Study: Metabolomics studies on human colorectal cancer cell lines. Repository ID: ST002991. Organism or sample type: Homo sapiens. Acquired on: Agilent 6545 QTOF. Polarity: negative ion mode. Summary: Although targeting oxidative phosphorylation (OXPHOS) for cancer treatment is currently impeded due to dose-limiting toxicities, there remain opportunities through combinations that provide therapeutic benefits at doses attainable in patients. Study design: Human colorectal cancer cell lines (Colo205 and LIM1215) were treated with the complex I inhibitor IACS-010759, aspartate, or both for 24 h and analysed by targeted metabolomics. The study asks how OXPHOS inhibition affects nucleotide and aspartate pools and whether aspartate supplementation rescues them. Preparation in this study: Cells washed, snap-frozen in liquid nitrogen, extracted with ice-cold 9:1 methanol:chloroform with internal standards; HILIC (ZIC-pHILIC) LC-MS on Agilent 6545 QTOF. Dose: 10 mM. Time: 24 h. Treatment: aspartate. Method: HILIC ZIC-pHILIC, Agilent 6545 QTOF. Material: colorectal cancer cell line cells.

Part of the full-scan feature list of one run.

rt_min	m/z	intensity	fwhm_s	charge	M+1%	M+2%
17.01	265.019	1.9e3	20	-	-	-
17.02	103.072	4.6e3	20	-	-	-
17.02	300.048	3.2e3	20	-	-	-
17.02	528.082	3.0e3	13	-	-	-
17.02	328.129	2.6e3	11	-	-	-
17.02	193.052	2.3e3	26	-	-	-
17.04	560.898	5.3e3	11	-	-	-
17.04	337.083	3.8e3	15	-	-	-
17.04	519.143	2.4e3	11	-	-	-
17.05	130.064	3.9e3	18	-	-	-
17.05	320.024	3.6e3	11	-	-	-
17.05	292.134	3.2e3	15	-	-	-
17.06	130.051	7.8e3	16	-	-	-
17.06	359.065	4.1e3	11	1	23	-
17.06	358.060	3.3e3	15	-	-	-
17.07	314.115	8.7e3	17	-	-	-
17.07	336.078	8.0e3	13	-	-	-
17.07	359.044	7.4e3	14	-	-	-
17.07	292.114	5.6e3	11	1	31	-
17.07	336.099	4.6e3	13	-	-	-
17.07	550.059	2.0e3	10	-	-	-
17.09	337.061	6.0e3	15	-	-	-
17.10	368.110	2.3e3	5	-	-	-
17.10	358.080	2.0e3	7	-	-	-
17.11	527.095	3.7e3	11	-	-	-
17.11	326.029	2.5e3	7	-	-	-
17.11	82.030	2.3e3	15	-	-	-
17.11	345.000	2.2e3	9	-	-	-
17.13	291.130	7.5e3	14	-	-	-
17.13	504.153	2.2e3	5	-	-	-
17.14	288.075	5.3e3	28	-	-	-
17.14	109.054	3.9e3	19	-	-	-
17.14	331.000	2.8e3	9	-	-	-
17.14	526.109	2.6e3	11	-	-	-
17.14	373.087	2.0e3	5	-	-	-
17.14	276.063	2.0e3	16	-	-	-
17.15	108.026	6.9e3	24	-	-	-
17.15	101.085	4.6e3	19	-	-	-
17.15	131.034	2.3e3	22	-	-	-
17.16	167.059	7.7e3	18	-	-	-
17.16	335.094	4.0e3	15	-	-	-
17.16	207.036	4.0e3	17	-	-	-
17.16	504.129	3.7e3	12	1	37	-
17.16	288.095	2.6e3	27	-	-	-
17.16	207.055	2.3e3	19	-	-	-
17.16	335.114	1.9e3	15	-	-	-
17.17	101.072	8.1e3	19	-	-	-
17.17	291.152	3.8e3	16	-	-	-
17.17	84.046	3.3e3	16	-	-	-
17.17	315.024	3.0e3	9	-	-	-
17.17	562.898	2.3e3	12	-	-	-
17.17	357.098	1.9e3	11	-	-	-
17.18	109.041	7.2e3	19	-	-	-
17.18	357.076	3.0e3	14	-	-	-
17.18	483.074	2.7e3	9	-	-	-
17.18	281.002	2.5e3	6	-	-	-
17.18	444.994	2.2e3	8	-	-	-
17.19	319.047	6.1e3	22	-	-	-
17.19	293.042	4.4e3	8	-	-	-
17.19	293.060	3.8e3	8	-	-	-
17.21	292.078	6.7e3	14	-	-	-
17.21	153.981	2.2e3	18	-	-	-
17.22	603.986	2.0e3	9	-	-	-
17.23	270.076	7.0e3	13	-	-	-
17.23	270.095	3.5e3	14	-	-	-
17.23	314.039	2.9e3	14	-	-	-
17.23	86.025	2.9e3	32	-	-	-
17.23	273.006	2.8e3	26	-	-	-
17.23	460.107	2.2e3	11	-	-	-
17.24	143.046	2.5e3	10	-	-	-
17.24	482.089	2.2e3	12	-	-	-
17.24	301.064	2.0e3	11	-	-	-
17.25	81.964	2.0e3	5	-	-	-
17.26	300.102	2.3e3	6	-	-	-
17.28	344.998	1.9e3	6	-	-	-
17.30	300.079	4.8e3	15	-	-	-
17.30	326.147	3.0e3	4	-	-	-
17.30	171.004	2.6e3	20	-	-	-
17.30	494.993	2.6e3	5	-	-	-
17.30	174.971	2.4e3	9	-	-	-
17.31	305.074	2.6e3	14	-	-	-
17.31	300.100	2.3e3	15	-	-	-
17.31	616.057	2.3e3	25	-	-	-
17.32	448.003	4.3e3	17	-	-	-
17.32	469.058	2.3e3	11	-	-	-
17.32	80.965	2.3e3	32	-	-	-
17.32	344.044	2.0e3	16	-	-	-
17.33	312.093	5.6e3	13	-	-	-
17.33	573.016	2.0e3	17	-	-	-
17.34	394.997	2.9e3	23	-	-	-
17.35	134.048	3.3e3	20	-	-	-
17.35	267.071	2.2e3	21	-	-	-
17.36	1006.998	2.2e3	183	-	-	-
17.36	309.030	2.0e3	14	-	-	-
17.37	594.994	2.7e3	25	-	-	-
17.37	312.113	2.5e3	15	-	-	-
17.37	265.066	2.0e3	7	-	-	-
17.39	81.954	3.9e3	25	-	-	-
17.39	434.043	2.0e3	13	-	-	-
17.40	1046.007	3.1e3	27	-	-	-
17.40	1005.007	2.3e3	258	-	-	-
17.41	331.007	3.6e3	22	-	-	-
17.41	335.933	2.2e3	7	-	-	-
17.41	1053.027	2.1e3	19	1	41	-
17.41	294.981	2.1e3	45	-	-	-
17.42	114.033	5.7e3	20	-	-	-
17.42	287.068	5.7e3	14	-	-	-
17.42	297.991	5.4e3	18	-	-	-
17.42	301.007	3.9e3	18	-	-	-
17.42	435.082	2.6e3	19	-	-	-
17.42	562.898	2.3e3	9	-	-	-
17.42	456.026	2.2e3	16	-	-	-
17.43	305.994	3.2e3	12	-	-	-
17.43	753.067	2.4e3	18	-	-	-
17.43	340.999	2.0e3	16	-	-	-
17.44	271.023	5.2e3	5	-	-	-
17.45	279.044	5.5e3	19	-	-	-
17.45	194.024	2.3e3	13	-	-	-
17.46	89.056	2.4e3	9	-	-	-
17.46	406.971	2.2e3	17	-	-	-
17.46	383.971	2.1e3	15	-	-	-
17.46	189.032	2.0e3	20	-	-	-
17.48	154.028	5.6e3	20	-	-	-
17.48	259.975	3.6e3	20	-	-	-
17.48	273.001	2.3e3	7	-	-	-
17.48	217.007	2.2e3	15	-	-	-
17.48	210.027	2.1e3	17	-	-	-
17.48	783.072	1.9e3	16	-	-	-
17.49	376.962	2.5e3	11	-	-	-
17.49	603.985	2.5e3	8	-	-	-
17.49	478.009	2.2e3	14	-	-	-
17.49	345.000	2.0e3	107	-	-	-
17.50	323.027	3.8e3	19	1	31	-
17.50	375.970	3.3e3	5	-	-	-
17.50	775.048	3.1e3	16	1	33	-
17.50	299.988	2.3e3	8	-	-	-
17.50	323.049	2.3e3	19	-	-	-
17.50	269.963	2.2e3	30	-	-	-
17.52	560.898	4.7e3	17	-	-	-
17.52	710.045	4.0e3	20	1	36	-
17.52	194.004	4.0e3	20	-	-	-
17.52	299.969	3.7e3	18	-	-	-
17.53	164.000	3.1e3	28	-	-	-
17.53	174.971	2.9e3	8	-	-	-
17.54	131.046	4.8e3	20	-	-	-
17.54	444.995	2.5e3	25	-	-	-
17.54	131.060	2.4e3	19	-	-	-
17.54	209.002	2.2e3	7	-	-	-
17.55	375.949	8.0e3	17	-	-	-
17.57	116.072	4.8e3	18	-	-	-
17.57	613.137	4.8e3	18	1	34	-
17.58	365.939	3.4e3	14	-	-	-
17.58	116.085	2.6e3	19	-	-	-
17.58	471.902	2.4e3	14	-	-	-
17.59	650.036	5.6e3	18	-	-	-
17.59	231.004	2.8e3	114	-	-	-
17.60	672.017	4.2e3	18	1	34	-
17.60	208.984	4.1e3	22	-	-	-
17.60	335.935	3.2e3	19	-	-	-
17.60	632.069	2.6e3	16	-	-	-
17.60	441.899	2.2e3	18	-	-	-
17.61	79.004	3.3e3	12	-	-	-
17.61	405.931	2.6e3	11	-	-	-
17.61	282.037	2.0e3	25	-	-	-
17.63	394.998	3.1e3	24	-	-	-
17.66	494.991	2.1e3	9	-	-	-
17.68	755.999	2.0e3	16	1	38	-
17.69	310.901	3.1e3	26	-	-	-
17.69	99.009	2.4e3	18	-	-	-
17.70	234.922	3.1e3	20	-	-	-
17.71	234.926	3.7e3	8	-	-	-
17.71	73.030	2.2e3	20	-	-	-
17.72	147.030	7.9e3	20	-	-	-
17.72	258.938	3.2e3	6	-	-	-
17.73	156.947	3.9e3	21	-	-	-
17.77	258.940	3.5e3	49	-	-	-
17.77	129.019	2.7e3	16	-	-	-
17.77	139.015	2.0e3	34	-	-	-
17.78	233.943	2.5e3	49	-	-	-
17.80	112.040	3.0e3	29	-	-	-
17.80	603.984	2.2e3	14	-	-	-
17.81	156.959	3.0e3	14	-	-	-
17.81	352.097	2.8e3	33	-	-	-
17.83	400.890	6.9e3	26	-	-	-
17.85	156.944	4.6e3	13	-	-	-
17.85	307.113	2.8e3	18	-	-	-
17.87	234.925	3.6e3	16	-	-	-
17.88	162.975	2.1e3	83	-	-	-
17.90	334.916	6.1e3	96	-	-	-
17.90	156.948	4.1e3	21	-	-	-
17.90	440.883	3.8e3	4	-	-	-
17.93	120.053	4.5e3	30	-	-	-
17.94	930.685	2.4e3	30	-	-	-
17.95	440.860	7.7e3	44	-	-	-
17.95	74.025	7.3e3	20	-	-	-
17.97	188.955	8.1e3	103	-	-	-
17.98	440.883	4.5e3	18	-	-	-
17.99	612.795	3.6e3	36	-	-	-
17.99	824.721	3.0e3	32	1	22	-
17.99	105.052	2.3e3	20	-	-	-
17.99	456.834	1.9e3	22	-	-	-
18.01	105.039	3.8e3	19	-	-	-
18.01	74.036	3.7e3	20	-	-	-
18.01	188.035	3.2e3	25	-	-	-
18.02	231.060	2.7e3	15	-	-	-
18.03	546.822	3.7e3	39	-	-	-
18.03	718.756	2.1e3	39	-	-	-
18.04	189.012	3.4e3	20	-	-	-
18.04	189.031	3.2e3	23	-	-	-
18.04	154.036	2.7e3	28	-	-	-
18.04	443.908	2.0e3	19	-	-	-
18.05	162.960	3.8e3	80	-	-	-
18.06	506.830	5.2e3	46	-	-	-
18.06	231.078	2.0e3	14	-	-	-
18.06	138.940	1.9e3	40	-	-	-
18.08	377.936	2.0e3	18	-	-	-
18.10	188.017	3.3e3	21	-	-	-
18.10	546.849	2.0e3	24	-	-	-
18.11	126.017	3.1e3	22	-	-	-
18.12	138.019	2.1e3	24	-	-	-
18.13	294.922	7.3e3	97	-	-	-
18.13	234.923	2.6e3	5	-	-	-
18.15	394.997	2.6e3	9	-	-	-
18.15	294.980	2.0e3	9	-	-	-
18.16	228.949	6.7e3	103	-	-	-
18.16	560.898	4.0e3	9	-	-	-
18.17	506.855	2.4e3	18	-	-	-
18.19	234.926	2.9e3	10	-	-	-
18.20	400.890	5.6e3	8	-	-	-
18.21	494.993	2.1e3	5	-	-	-
18.23	144.975	4.3e3	94	-	-	-
18.23	82.975	2.3e3	41	-	-	-
18.23	603.987	2.2e3	5	-	-	-
18.24	238.981	2.4e3	5	-	-	-
18.24	247.453	2.1e3	5	-	-	-
18.25	166.056	2.6e3	7	-	-	-
18.25	336.899	2.2e3	8	-	-	-
18.26	310.876	2.1e3	49	-	-	-
18.28	156.947	3.6e3	6	-	-	-
18.28	281.002	2.7e3	69	-	-	-
18.28	103.004	2.5e3	3	-	-	-
18.29	100.998	2.4e3	80	-	-	-
18.29	257.931	2.1e3	8	-	-	-
18.29	458.826	2.1e3	24	-	-	-
18.30	549.946	2.2e3	3	-	-	-
18.31	310.903	2.6e3	8	-	-	-
18.31	234.941	2.2e3	6	-	-	-
18.32	86.012	4.2e3	346	-	-	-
18.32	101.024	3.2e3	19	-	-	-
18.33	197.975	1.9e3	50	-	-	-
18.34	352.863	3.1e3	11	-	-	-
18.37	337.926	3.3e3	5	-	-	-
18.39	78.959	8.3e3	18	-	-	-
18.39	145.014	2.4e3	21	-	-	-
18.42	603.986	2.4e3	8	-	-	-
18.45	78.968	6.9e3	78	-	-	-
18.45	549.951	5.1e3	20	-	-	-
18.46	417.094	3.1e3	16	-	-	-
18.46	337.925	2.8e3	7	-	-	-
18.46	352.861	2.8e3	22	-	-	-
18.47	571.931	3.4e3	18	1	27	-
18.47	281.003	2.3e3	10	-	-	-
18.49	527.969	9.0e3	18	-	-	-
18.49	237.142	3.5e3	27	-	-	-
18.49	562.899	2.1e3	19	-	-	-
18.50	134.047	5.0e3	18	1	18	-
18.50	593.913	2.6e3	16	-	-	-
18.50	331.000	2.3e3	20	-	-	-
18.52	333.058	5.0e3	19	-	-	-
18.52	560.900	3.9e3	10	-	-	-
18.55	134.062	3.3e3	18	-	-	-
18.55	238.979	3.2e3	16	-	-	-
18.57	417.094	3.2e3	10	-	-	-
18.59	310.899	3.6e3	45	-	-	-
18.60	333.080	2.5e3	19	-	-	-
18.60	257.930	2.0e3	7	-	-	-
18.63	220.936	2.0e3	50	-	-	-
18.65	440.882	2.7e3	14	-	-	-
18.67	306.096	2.6e3	28	-	-	-
18.67	1054.011	2.6e3	18	-	-	-
18.70	156.959	3.0e3	16	-	-	-
18.72	154.995	4.1e3	18	-	-	-
18.72	236.987	3.2e3	21	-	-	-
18.72	116.021	2.4e3	20	-	-	-
18.73	237.006	2.0e3	20	-	-	-
18.74	400.890	4.4e3	32	-	-	-
18.75	258.940	4.5e3	168	-	-	-
18.75	281.002	2.7e3	9	-	-	-
18.76	135.032	3.2e3	21	-	-	-
18.77	100.986	4.3e3	103	-	-	-
18.77	337.926	3.1e3	31	-	-	-
18.77	72.994	2.5e3	16	-	-	-
18.77	494.994	2.2e3	4	-	-	-
18.77	544.990	1.9e3	10	-	-	-
18.79	87.009	2.4e3	21	-	-	-
18.81	156.948	4.7e3	16	-	-	-
18.81	402.993	2.9e3	20	-	-	-
18.83	131.007	2.6e3	95	-	-	-
18.83	331.000	2.4e3	11	-	-	-
18.84	241.011	2.4e3	16	-	-	-
18.85	257.925	2.1e3	5	-	-	-
18.85	138.940	2.0e3	26	-	-	-
18.87	234.940	2.5e3	11	-	-	-
18.88	259.924	1.9e3	10	-	-	-
18.91	90.022	2.1e3	122	-	-	-
18.92	193.035	3.3e3	32	-	-	-
18.92	430.972	2.2e3	107	-	-	-
18.92	238.996	2.2e3	43	-	-	-
18.92	440.883	2.1e3	4	-	-	-
18.93	587.027	3.1e3	18	1	26	-
18.93	456.833	2.0e3	24	-	-	-
18.94	565.047	8.9e3	19	1	27	-
18.94	193.052	2.0e3	16	-	-	-
18.96	609.009	2.4e3	18	-	-	-
18.97	234.940	2.8e3	7	-	-	-
18.99	238.978	4.6e3	84	-	-	-
18.99	352.097	4.0e3	22	1	25	-
18.99	562.899	2.0e3	14	-	-	-
19.00	120.053	4.7e3	51	-	-	-
19.01	188.997	2.1e3	11	-	-	-
19.03	494.992	2.5e3	12	-	-	-
19.04	417.095	4.3e3	12	-	-	-
19.04	281.002	2.7e3	11	-	-	-
19.04	257.930	2.3e3	20	-	-	-
19.05	144.990	2.8e3	108	-	-	-
19.08	310.922	2.4e3	10	-	-	-
19.09	194.939	3.4e3	63	-	-	-
19.09	139.015	2.3e3	87	-	-	-
19.10	456.833	2.2e3	39	-	-	-
19.13	234.925	5.9e3	8	-	-	-
19.13	189.050	2.7e3	20	-	-	-
19.13	362.050	2.3e3	22	-	-	-
19.14	231.005	2.4e3	24	-	-	-
19.16	77.970	6.0e3	181	-	-	-
19.16	560.900	3.8e3	12	-	-	-
19.16	242.982	2.0e3	8	-	-	-
19.18	78.977	3.3e3	20	-	-	-
19.18	331.000	2.4e3	36	-	-	-
19.18	336.919	2.2e3	86	-	-	-
19.18	353.079	2.1e3	32	-	-	-
19.19	337.926	2.9e3	3	-	-	-
19.20	127.026	2.0e3	137	-	-	-
19.21	352.097	4.2e3	7	-	-	-
19.23	417.095	5.2e3	9	1	28	-
19.23	435.082	2.9e3	108	1	44	-
19.25	234.940	3.7e3	42	-	-	-
19.25	281.003	2.4e3	7	-	-	-
19.25	544.992	2.2e3	9	-	-	-
19.26	425.080	1.9e3	20	-	-	-
19.28	444.997	2.2e3	5	-	-	-
19.28	440.866	2.1e3	22	-	-	-
19.29	259.022	3.3e3	15	-	-	-
19.29	306.096	2.1e3	14	-	-	-
19.30	259.923	2.2e3	25	-	-	-
19.31	96.990	5.4e3	3	-	-	-
19.31	247.447	1.9e3	6	-	-	-
19.32	416.841	2.6e3	81	-	-	-
19.32	391.907	2.4e3	44	-	-	-
19.32	325.183	2.1e3	80	-	-	-
19.34	440.131	2.5e3	20	-	-	-
19.34	242.980	2.2e3	103	-	-	-
19.35	156.946	8.7e3	84	-	-	-
19.35	281.002	2.3e3	15	-	-	-
19.36	293.890	3.0e3	59	-	-	-
19.38	233.942	4.6e3	70	-	-	-
19.38	156.960	4.5e3	7	-	-	-
19.38	560.899	3.8e3	7	-	-	-
19.38	196.903	2.5e3	64	-	-	-
19.39	233.924	8.3e3	71	-	-	-
19.40	120.053	5.4e3	10	-	-	-
19.40	234.023	2.7e3	24	-	-	-
19.43	188.998	2.4e3	9	-	-	-
19.44	313.930	5.4e3	61	-	-	-
19.44	132.030	3.7e3	16	-	-	-
19.44	77.981	3.5e3	163	-	-	-
19.44	313.951	2.7e3	37	-	-	-
19.45	234.923	6.6e3	76	-	-	-
19.45	370.868	2.3e3	60	-	-	-
19.45	257.932	2.2e3	9	-	-	-
19.46	234.022	3.1e3	14	-	-	-
19.47	137.936	3.3e3	63	-	-	-
19.47	337.926	2.8e3	15	-	-	-
19.47	744.081	2.8e3	18	-	-	-
19.47	394.998	2.8e3	22	-	-	-
19.47	239.159	2.4e3	60	-	-	-
19.47	175.036	1.9e3	16	-	-	-
19.48	353.079	2.6e3	41	-	-	-
19.48	241.964	2.3e3	49	-	-	-
19.48	326.030	2.1e3	53	-	-	-
19.48	132.044	1.9e3	24	-	-	-
19.49	155.962	6.2e3	75	-	-	-
19.49	60.010	2.0e3	39	-	-	-
19.50	310.901	7.5e3	64	-	-	-
19.50	234.004	5.4e3	59	-	-	-
19.53	173.974	9.3e3	77	-	-	-
19.53	169.098	2.4e3	8	-	-	-
19.54	330.979	4.6e3	400	-	-	-
19.54	283.263	2.8e3	76	-	-	-
19.55	120.052	5.0e3	3	-	-	-
19.55	352.097	4.7e3	20	-	-	-
